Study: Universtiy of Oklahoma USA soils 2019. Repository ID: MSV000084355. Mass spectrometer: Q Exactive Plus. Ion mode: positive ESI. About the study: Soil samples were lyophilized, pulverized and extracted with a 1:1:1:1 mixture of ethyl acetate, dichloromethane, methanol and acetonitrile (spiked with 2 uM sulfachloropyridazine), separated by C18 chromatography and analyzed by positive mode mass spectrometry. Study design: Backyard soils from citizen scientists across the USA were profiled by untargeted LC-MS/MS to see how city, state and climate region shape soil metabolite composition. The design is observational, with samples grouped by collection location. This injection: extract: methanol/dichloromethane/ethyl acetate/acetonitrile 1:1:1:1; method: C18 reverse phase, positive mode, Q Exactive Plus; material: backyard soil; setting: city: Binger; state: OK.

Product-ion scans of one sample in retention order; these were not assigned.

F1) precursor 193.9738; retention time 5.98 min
58.0659 24
107.0494 16
135.0440 100
170.9574 4

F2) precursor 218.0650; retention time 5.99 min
53.0393 3
56.9655 13
95.0494 9
105.0337 100
106.0370 3
179.0013 8
186.0287 3
197.0120 35
215.0224 10

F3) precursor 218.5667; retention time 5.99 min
53.0393 3
56.9655 16
95.0495 10
105.0338 100
106.0371 9
179.0012 9
186.0290 2
197.0120 37
198.0155 3
215.0225 11

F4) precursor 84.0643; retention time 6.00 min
56.0502 100
57.0707 4
67.9190 3
69.0577 5

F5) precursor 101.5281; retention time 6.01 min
56.9655 100
59.0610 4
70.0131 15
79.0183 48
88.0235 16

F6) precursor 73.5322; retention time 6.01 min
50.3084 9
51.4960 8
56.0502 100
57.0342 35
70.5857 16
70.5897 23

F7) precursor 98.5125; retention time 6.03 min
56.9655 100
57.0454 3
70.0658 3

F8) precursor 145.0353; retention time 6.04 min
60.9871 4
62.9296 6
78.9975 7
84.9602 4
97.0079 12
104.0088 4
121.9663 14
122.0193 100
140.0296 3
145.0351 22

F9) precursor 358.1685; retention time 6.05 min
56.9655 7
263.1313 5
281.1418 6
317.1413 40
326.1470 32
335.1523 100
337.6548 22
346.6607 7
353.1626 20
358.1682 27

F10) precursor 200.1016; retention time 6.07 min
55.9351 64
57.0706 40
128.9507 85
135.9453 27
146.9612 57
156.0798 26
158.9607 45
169.9767 21
176.9811 100
177.0849 27

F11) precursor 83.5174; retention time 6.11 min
56.0502 28
64.7117 29
70.7744 100

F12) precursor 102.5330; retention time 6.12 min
56.9655 100
70.0133 11
79.0183 40
88.0236 18

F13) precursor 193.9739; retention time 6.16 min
58.0658 24
107.0494 20
135.0440 100
170.9573 4

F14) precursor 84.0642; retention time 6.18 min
56.0501 100
67.0550 5

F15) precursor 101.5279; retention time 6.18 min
56.9654 100
59.0610 4
70.0131 15
79.0183 48
88.0235 17

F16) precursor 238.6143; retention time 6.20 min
56.9655 67
105.0337 100
153.0567 21
162.0620 18
172.0831 11
187.1119 40
197.0120 32
213.1092 17
218.1013 14
227.1064 25

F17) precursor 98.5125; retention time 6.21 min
56.9655 100
57.0454 5
70.0658 2

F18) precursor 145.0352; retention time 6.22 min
60.9872 4
62.9297 6
78.9975 5
84.9602 2
97.0079 13
104.0085 3
120.0236 2
121.9662 15
122.0193 100
145.0350 22

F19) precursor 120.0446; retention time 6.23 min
102.0915 100
120.0447 12

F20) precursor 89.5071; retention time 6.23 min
61.0291 20
72.0450 7
72.0813 100
87.9607 5

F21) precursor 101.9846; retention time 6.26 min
56.9655 100
70.0131 12
79.0183 49
88.0235 25

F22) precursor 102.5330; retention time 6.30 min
56.9655 100
70.0131 10
79.0184 35
88.0236 21

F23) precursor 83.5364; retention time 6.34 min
53.7064 22
55.7515 21
56.0502 31
68.6850 23
70.8697 100

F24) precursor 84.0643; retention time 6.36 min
56.0502 100
62.0342 4
67.0546 4

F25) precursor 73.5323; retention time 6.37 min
56.0503 100
57.0343 24
71.4744 23
71.5285 10

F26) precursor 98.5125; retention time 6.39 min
56.9655 100
57.0455 4
70.0657 4

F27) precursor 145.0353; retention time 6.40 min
60.9870 4
62.9297 10
78.9976 6
84.9600 4
97.0079 13
103.9554 4
104.0087 5
121.9662 20
122.0193 100
145.0351 23

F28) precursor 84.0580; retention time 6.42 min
56.0502 87
57.0707 3
60.9404 3
63.0700 3
67.8927 3
84.0560 100

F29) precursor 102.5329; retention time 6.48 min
56.9655 100
70.0131 10
79.0183 37
88.0236 17

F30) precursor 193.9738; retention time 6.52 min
58.0658 26
107.0493 18
135.0440 100
170.9580 3
176.0703 3

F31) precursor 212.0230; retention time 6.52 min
56.9654 13
84.9602 16
88.9529 53
98.9756 100
116.9860 73
134.9964 51
158.0124 15
189.0069 50
207.0175 34
212.0229 21

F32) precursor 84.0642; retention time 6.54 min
56.0501 100
62.0079 4
71.0586 7

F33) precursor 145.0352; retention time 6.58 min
62.9297 13
78.9976 6
84.9602 4
97.0078 13
103.9558 4
104.0092 4
121.9662 29
122.0193 100
140.0298 3
145.0351 24

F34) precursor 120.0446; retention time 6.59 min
70.0793 39
74.0605 5
102.0916 100
120.0453 20

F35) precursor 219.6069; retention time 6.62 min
56.9655 100
57.0706 60
105.0339 10
135.0386 13
164.0773 18
175.1119 16
176.0774 32
185.0828 48
194.0880 17
208.0986 23

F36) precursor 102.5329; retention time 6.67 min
56.9655 100
70.0133 11
79.0183 46
88.0235 26

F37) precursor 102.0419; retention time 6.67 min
56.9655 100
70.0131 13
79.0183 46
88.0235 23

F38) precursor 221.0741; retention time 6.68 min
56.9653 3
57.0706 2
70.9705 6
90.9770 100
91.0548 7
105.0336 12
105.0700 3
161.0962 4
174.9848 18
198.0011 14

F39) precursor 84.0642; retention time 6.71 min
56.0502 100
69.0580 4

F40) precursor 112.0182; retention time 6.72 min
56.9655 14
61.0403 6
68.0081 15
77.0135 50
86.0187 14
89.0023 100
98.0076 44
107.0132 7
109.0885 6

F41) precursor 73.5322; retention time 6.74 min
56.0502 100
57.0342 49
70.3262 24
70.3298 73

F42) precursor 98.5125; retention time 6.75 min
55.0550 2
56.9655 100
57.0453 2
70.0656 5

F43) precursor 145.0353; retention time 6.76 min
62.9297 17
78.9976 5
84.9602 5
97.0079 14
103.9560 6
104.0089 3
121.9663 40
122.0193 100
140.0295 3
145.0351 26

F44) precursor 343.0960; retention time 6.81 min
56.9655 71
105.0339 40
149.0484 44
163.0753 29
197.0122 31
253.0745 87
271.0848 31
279.0536 50
297.0641 100
320.0801 27

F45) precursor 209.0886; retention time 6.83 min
56.9655 10
84.9602 100
85.9634 14
102.9703 12
120.9806 4
125.9860 14
143.9971 18
145.0000 11
167.0128 4
185.9678 3

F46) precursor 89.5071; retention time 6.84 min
61.0291 20
70.0657 5
72.0451 8
72.0813 100

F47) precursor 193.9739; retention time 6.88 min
58.0658 23
107.0493 21
135.0440 100

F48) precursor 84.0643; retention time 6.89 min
56.0502 100

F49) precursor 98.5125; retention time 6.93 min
56.9655 100
57.0454 9
71.0498 2

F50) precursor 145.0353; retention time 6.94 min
62.9297 23
78.9976 6
84.9600 5
97.0080 13
103.9559 5
104.0091 5
120.0238 5
121.9662 59
122.0193 100
145.0350 27

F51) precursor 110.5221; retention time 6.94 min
56.9655 9
69.0454 7
72.9376 7
77.9993 13
87.0044 100
88.0046 25
88.0236 10
96.0096 12
97.0098 13
99.0139 7

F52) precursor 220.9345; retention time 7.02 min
56.9655 7
57.0707 11
81.0703 2
90.9771 100
174.9850 15
198.0007 8

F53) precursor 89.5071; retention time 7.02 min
61.0291 36
72.0451 12
72.0814 100
73.0486 7

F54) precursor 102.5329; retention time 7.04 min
56.9655 100
70.0133 10
72.0786 3
79.0183 42
88.0186 2
88.0234 15

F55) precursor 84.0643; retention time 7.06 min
56.0502 100

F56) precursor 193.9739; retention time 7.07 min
58.0658 25
107.0494 19
135.0440 100
152.9470 3
176.0701 3

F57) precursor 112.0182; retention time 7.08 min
56.9654 32
61.0404 7
68.0081 14
77.0135 48
81.0961 6
86.0184 14
88.0049 6
89.0023 100
98.0076 75
112.0180 10

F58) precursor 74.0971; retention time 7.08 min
56.0501 13
57.0342 7
64.9304 1
70.5523 4
74.0969 100

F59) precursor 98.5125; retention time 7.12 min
55.0548 3
56.0501 2
56.9655 100
57.0454 8
70.0657 4
70.9866 2
70.9899 3
81.0703 2

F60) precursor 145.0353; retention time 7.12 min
60.9872 3
62.9297 35
78.9976 3
84.9601 4
97.0079 16
103.9556 13
121.9662 94
122.0193 100
140.0295 3
145.0350 28

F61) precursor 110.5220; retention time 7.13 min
56.9655 8
69.0452 5
72.9376 6
77.9992 12
87.0044 100
88.0046 23
88.0235 9
96.0096 12
97.0098 12
99.0134 9

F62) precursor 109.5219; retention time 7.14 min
69.0453 4
72.9376 4
77.9992 13
86.0067 5
87.0044 100
90.9480 3
96.0096 14
98.0139 4

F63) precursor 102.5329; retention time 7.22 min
56.9655 100
70.0131 8
72.0767 3
79.0184 44
88.0234 20

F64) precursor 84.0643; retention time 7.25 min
53.9437 5
56.0502 100

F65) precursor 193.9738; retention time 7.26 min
58.0658 23
107.0493 19
135.0440 100

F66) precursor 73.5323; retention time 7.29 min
56.0503 100
56.0582 15
57.0344 15
57.0708 15

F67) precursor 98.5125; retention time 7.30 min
56.9655 100
57.0454 11
70.0656 8
81.0704 2

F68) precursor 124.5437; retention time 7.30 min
83.0608 100
84.0446 13
84.0561 23
107.0605 24

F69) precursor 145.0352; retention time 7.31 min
60.9872 2
62.9297 44
84.9601 4
97.0081 9
103.9560 10
104.0084 2
121.9663 100
122.0194 66
140.0302 2
145.0350 20

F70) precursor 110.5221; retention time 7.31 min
56.9655 9
69.0453 6
72.9377 7
77.9993 13
87.0044 100
88.0046 26
88.0235 8
96.0096 9
97.0098 12
99.0139 8

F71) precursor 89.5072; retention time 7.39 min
61.0291 25
70.0656 8
72.0448 9
72.0814 100

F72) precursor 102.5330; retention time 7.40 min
56.9655 100
70.0132 12
79.0184 45
88.0236 19

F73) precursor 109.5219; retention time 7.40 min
69.0452 4
72.9376 5
77.9992 13
86.0068 4
87.0044 100
90.9482 3
93.0452 2
96.0096 11
98.0136 4

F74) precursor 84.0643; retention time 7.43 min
56.0502 100

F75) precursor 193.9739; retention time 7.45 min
58.0658 23
107.0493 17
135.0440 100
170.9575 3

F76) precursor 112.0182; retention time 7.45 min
56.9654 19
61.0402 7
70.0658 6
77.0133 27
86.0186 8
89.0023 100
91.0238 4
98.0075 96
100.0120 5
112.0182 30

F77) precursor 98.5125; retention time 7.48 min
56.9655 100
57.0454 17
61.9871 3
70.0656 4
71.0611 4
93.9006 3

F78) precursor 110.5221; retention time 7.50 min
69.0453 7
72.9376 8
77.9991 14
87.0044 100
88.0046 34
88.0234 7
90.9481 5
96.0096 12
97.0097 18
99.0138 10

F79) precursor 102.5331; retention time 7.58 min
55.9200 2
56.9655 100
69.9613 11
70.0130 5
79.0183 38
88.0234 12

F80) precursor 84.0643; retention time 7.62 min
56.0502 100
67.0453 5
67.0544 5

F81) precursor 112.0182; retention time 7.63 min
56.9655 12
77.0133 15
79.9968 4
84.0815 4
88.0044 12
89.0023 100
95.0245 4
98.0076 59
100.0118 6
112.0183 19

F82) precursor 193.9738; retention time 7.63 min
58.0658 26
107.0494 21
135.0440 100
176.0704 3

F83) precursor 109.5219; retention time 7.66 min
69.0453 5
72.9377 5
77.9992 15
86.0067 4
87.0044 100
90.9481 3
96.0097 12
98.0138 5

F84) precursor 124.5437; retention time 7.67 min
83.0608 100
84.0448 16
84.0560 22
107.0605 25

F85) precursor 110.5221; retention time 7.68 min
69.0452 7
72.9374 7
77.9990 13
87.0044 100
88.0045 39
88.0234 6
90.9478 6
96.0095 13
97.0098 24
99.0139 10

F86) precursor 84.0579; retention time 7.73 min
56.0502 82
71.0620 4
77.8873 3
84.0560 100

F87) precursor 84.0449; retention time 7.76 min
56.0502 24
84.0448 100

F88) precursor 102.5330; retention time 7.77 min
56.9655 100
69.9843 15
70.0131 16
79.0183 48
88.0237 16

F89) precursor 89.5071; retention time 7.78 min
61.0291 23
72.0448 12
72.0813 100

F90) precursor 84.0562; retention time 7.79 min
56.0502 48
84.0559 100

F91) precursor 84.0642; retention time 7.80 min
56.0502 100
67.0550 6
70.9849 6

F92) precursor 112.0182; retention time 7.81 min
56.9655 4
77.0132 5
88.0045 10
89.0023 100
97.0094 4
98.0075 53
100.0108 6
101.0119 3
107.0127 3
112.0180 24

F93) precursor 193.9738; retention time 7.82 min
58.0658 26
107.0493 17
135.0440 100
176.0702 2

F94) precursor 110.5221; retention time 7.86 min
56.9655 5
69.0453 12
72.9378 5
77.9992 11
87.0044 100
88.0046 69
90.9481 5
96.0096 12
97.0098 40
99.0137 6

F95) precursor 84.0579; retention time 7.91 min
53.9048 3
56.0502 54
84.0560 100

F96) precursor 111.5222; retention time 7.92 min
70.0657 9
78.9994 6
88.0047 100
89.0022 41
97.0100 57
98.0075 12

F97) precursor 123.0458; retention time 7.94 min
56.9655 85
79.0183 100
80.0500 90
88.0234 80

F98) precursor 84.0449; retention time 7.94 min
56.0502 22
84.0449 100

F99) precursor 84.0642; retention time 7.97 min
56.0502 100
73.0847 7
81.9450 6

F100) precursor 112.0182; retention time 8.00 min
56.9655 3
70.0657 9
79.9971 5
88.0046 4
89.0024 100
97.0105 3
98.0076 65
101.0117 3
109.0197 3
112.0180 37
